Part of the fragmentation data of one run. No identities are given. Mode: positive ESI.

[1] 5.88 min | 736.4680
Peak m/z  int
104.105  8
113.062  9
129.101  10
184.075  25
201.125  8
203.185  8
321.204  12
321.239  11
322.074  9
325.163  8
362.842  8
414.171  8
437.197  100
438.198  73
453.168  12
507.285  8
574.363  8
593.567  10

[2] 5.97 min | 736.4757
Peak m/z  int
164.921  3
184.072  17
282.282  6
313.358  3
320.255  3
321.239  4
322.269  3
363.255  3
435.174  5
437.194  100
438.198  19
439.203  5
440.203  3
440.265  3
440.732  3
440.903  3
443.273  3
560.079  3

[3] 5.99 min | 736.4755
Peak m/z  int
125.003  6
147.103  6
184.075  19
282.277  9
283.281  9
320.259  11
321.235  11
322.272  21
323.275  11
435.174  17
436.121  6
436.175  7
437.001  7
437.195  100
437.334  6
438.196  28
439.196  7
562.554  6

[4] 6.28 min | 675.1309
Peak m/z  int
97.100  13
104.109  15
184.074  100
186.077  19
230.160  15
265.255  13
291.232  20
327.085  14
327.781  12
347.210  12
349.058  41
351.322  13
352.303  13
353.161  12
357.241  15
377.203  13
467.203  13
593.363  15

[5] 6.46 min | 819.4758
Peak m/z  int
158.017  6
184.005  6
184.074  100
184.101  6
185.077  10
199.069  5
221.049  6
338.108  6
383.320  6
386.315  6
419.300  7
420.283  6
421.233  81
422.237  22
585.984  5
619.630  6
630.564  6
683.132  6

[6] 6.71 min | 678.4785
Peak m/z  int
121.064  12
131.069  10
133.085  84
134.092  8
147.079  8
150.837  8
165.092  8
175.095  9
177.113  41
184.073  100
185.074  10
209.117  9
221.137  11
247.205  14
253.145  12
291.232  37
335.257  8
536.517  10

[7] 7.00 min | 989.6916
Peak m/z  int
104.113  11
184.068  7
226.137  6
250.122  7
272.320  6
391.716  7
499.395  6
524.373  100
525.376  32
526.378  12
546.352  14
547.352  6
702.526  6
714.510  6
751.794  7
758.589  7
783.581  7
818.607  6

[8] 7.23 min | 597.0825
Peak m/z  int
104.109  30
105.116  18
120.960  16
155.082  19
167.040  16
217.845  16
264.295  18
266.107  17
284.327  19
293.211  20
301.160  20
322.262  19
384.219  18
405.983  21
457.348  17
486.242  17
497.090  43
597.082  100

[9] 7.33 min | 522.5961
Peak m/z  int
111.119  14
127.112  14
133.084  22
140.147  18
142.822  16
177.117  13
184.072  18
248.149  13
263.068  12
288.863  12
313.124  16
322.306  11
350.235  12
404.387  11
406.179  12
425.388  16
480.395  12
522.594  100

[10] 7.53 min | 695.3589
Peak m/z  int
124.998  10
132.099  14
184.073  100
187.086  13
193.124  12
230.115  12
251.123  10
268.294  11
368.188  12
391.162  11
446.224  11
539.093  15
550.527  30
551.518  31
552.535  33
553.539  22
581.242  16
638.292  16

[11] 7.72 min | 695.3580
Peak m/z  int
179.037  13
184.073  100
187.086  10
319.272  14
333.234  10
366.714  11
367.112  19
368.109  17
370.355  10
509.457  11
551.524  15
552.533  21
553.522  10
554.557  11
581.245  33
582.249  10
637.305  34
638.302  12

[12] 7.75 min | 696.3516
Peak m/z  int
155.062  14
163.105  12
166.123  13
184.072  100
185.077  21
337.272  17
367.107  14
436.382  12
509.453  12
553.529  25
581.244  41
581.363  12
582.239  27
637.302  46
638.286  25
638.302  15
638.320  16
639.308  18

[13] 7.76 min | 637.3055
Peak m/z  int
104.113  5
133.108  5
184.074  6
185.077  6
337.022  10
337.250  5
349.213  7
393.083  17
394.094  6
469.115  5
495.404  5
496.403  6
525.180  18
526.182  5
581.243  100
582.249  24
583.250  10
637.306  14

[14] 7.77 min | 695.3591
Peak m/z  int
45.934  13
104.105  9
133.088  10
184.075  100
186.075  10
285.172  9
322.252  9
367.107  19
525.175  12
550.519  12
551.510  13
552.399  10
552.525  10
581.236  26
637.229  10
637.307  35
638.302  19
692.567  9

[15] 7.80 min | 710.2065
Peak m/z  int
176.103  10
178.120  14
179.088  9
184.074  100
185.076  21
185.104  10
205.105  11
226.218  11
367.110  43
426.440  9
565.540  11
566.544  39
573.477  10
622.840  10
661.296  9
693.183  34
694.191  15
707.534  14

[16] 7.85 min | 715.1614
Peak m/z  int
133.086  7
166.090  7
184.073  100
236.106  6
239.186  7
239.241  6
261.221  7
265.257  6
296.292  6
325.310  6
337.273  10
353.154  6
367.104  6
368.114  8
575.504  17
577.519  54
660.295  7
715.167  34

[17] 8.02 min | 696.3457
Peak m/z  int
184.072  41
258.830  8
337.270  17
340.341  8
367.112  20
393.082  9
525.180  10
581.245  95
581.309  8
582.247  32
583.246  10
584.258  10
637.306  100
637.405  8
638.308  52
639.316  22
659.287  77
694.182  10

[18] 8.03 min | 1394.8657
Peak m/z  int
119.092  9
124.089  14
184.071  23
185.077  10
279.961  14
647.350  13
703.580  9
754.557  12
756.571  12
758.568  100
759.576  45
760.586  28
761.369  10
761.579  12
811.588  10
1203.515  11
1233.817  14
1246.760  11

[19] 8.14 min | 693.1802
Peak m/z  int
104.107  5
135.042  5
152.107  5
184.074  100
185.076  15
186.073  5
343.203  5
367.108  18
368.110  12
417.323  5
460.307  5
505.397  6
550.518  6
552.498  5
552.534  6
690.460  5
691.485  5
693.186  8

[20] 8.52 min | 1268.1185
Peak m/z  int
184.074  9
498.246  7
522.598  7
611.296  8
616.605  9
702.473  8
716.562  8
756.560  11
758.567  100
759.577  43
760.569  24
761.583  14
780.548  12
781.570  7
784.606  7
794.665  7
808.572  9
869.648  9

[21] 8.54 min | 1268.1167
Peak m/z  int
184.072  9
364.252  9
522.587  10
619.629  9
620.639  11
719.331  9
746.560  10
749.610  9
756.652  13
758.571  100
759.576  40
760.583  33
780.561  11
785.769  12
806.560  10
886.640  11
1114.355  10
1266.515  11

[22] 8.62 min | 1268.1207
Peak m/z  int
184.072  25
185.077  13
357.249  13
478.323  12
517.372  13
616.566  11
716.562  11
720.590  11
720.697  17
746.577  11
756.540  14
758.569  100
759.576  26
760.572  19
762.593  11
808.583  12
811.589  11
1238.532  16

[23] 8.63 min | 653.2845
Peak m/z  int
252.271  14
253.270  12
255.207  12
264.270  18
265.266  12
329.097  47
330.099  12
377.342  12
385.158  31
409.067  23
409.126  13
409.158  14
435.283  12
541.159  64
542.168  18
597.218  100
598.222  60
653.282  71

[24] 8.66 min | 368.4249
Peak m/z  int
105.074  8
107.087  10
109.103  10
112.123  9
144.138  12
183.178  11
184.075  12
185.080  9
199.145  10
264.267  9
285.155  9
292.255  14
295.143  9
322.305  9
324.271  11
366.330  9
366.425  13
368.424  100

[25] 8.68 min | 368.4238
Peak m/z  int
106.072  8
108.052  8
111.117  7
116.104  7
139.047  8
157.027  6
159.116  7
173.132  9
184.073  19
201.178  9
212.750  11
245.230  9
247.236  10
251.146  6
285.149  9
322.303  8
324.326  7
368.426  100

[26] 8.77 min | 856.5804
Peak m/z  int
124.999  32
146.978  14
153.114  16
184.073  100
204.091  31
283.022  12
310.347  18
329.263  15
353.061  16
447.359  13
457.153  13
457.329  13
510.558  12
519.491  12
533.437  13
585.258  12
854.539  13
856.586  37

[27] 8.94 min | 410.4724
Peak m/z  int
93.088  7
109.098  7
147.120  8
149.021  7
149.135  7
158.192  8
184.072  7
184.135  8
185.069  8
186.224  18
189.018  8
214.258  7
242.281  16
359.337  8
364.336  10
386.881  7
390.208  13
410.474  100

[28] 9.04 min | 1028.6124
Peak m/z  int
149.041  9
391.285  9
404.243  12
405.295  20
406.294  8
409.262  10
410.472  100
411.376  8
411.471  41
412.368  9
413.265  70
565.258  8
621.307  91
622.313  25
623.319  12
643.296  20
644.290  14
758.576  14

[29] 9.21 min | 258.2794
Peak m/z  int
95.084  9
123.117  7
142.056  9
146.114  8
147.065  14
158.080  7
167.069  9
171.085  6
175.062  100
183.106  8
186.052  6
187.062  6
188.074  6
189.077  16
190.090  10
215.126  9
240.112  7
241.120  6

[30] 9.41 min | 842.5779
Peak m/z  int
176.095  10
184.074  100
187.116  11
201.116  9
230.139  10
231.163  10
275.165  8
329.194  9
403.360  10
422.436  10
423.863  9
441.300  13
486.369  12
510.561  18
522.599  11
780.600  9
840.595  9
840.700  10

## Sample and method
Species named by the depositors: Pseudomonas aeruginosa group
Instrument: maXis
Sample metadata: health: cystic fibrosis; material: sputum culture in artificial CF medium; setting: pH 7
Project: WinCF pH Experiments
Keywords: cystic fibrosis
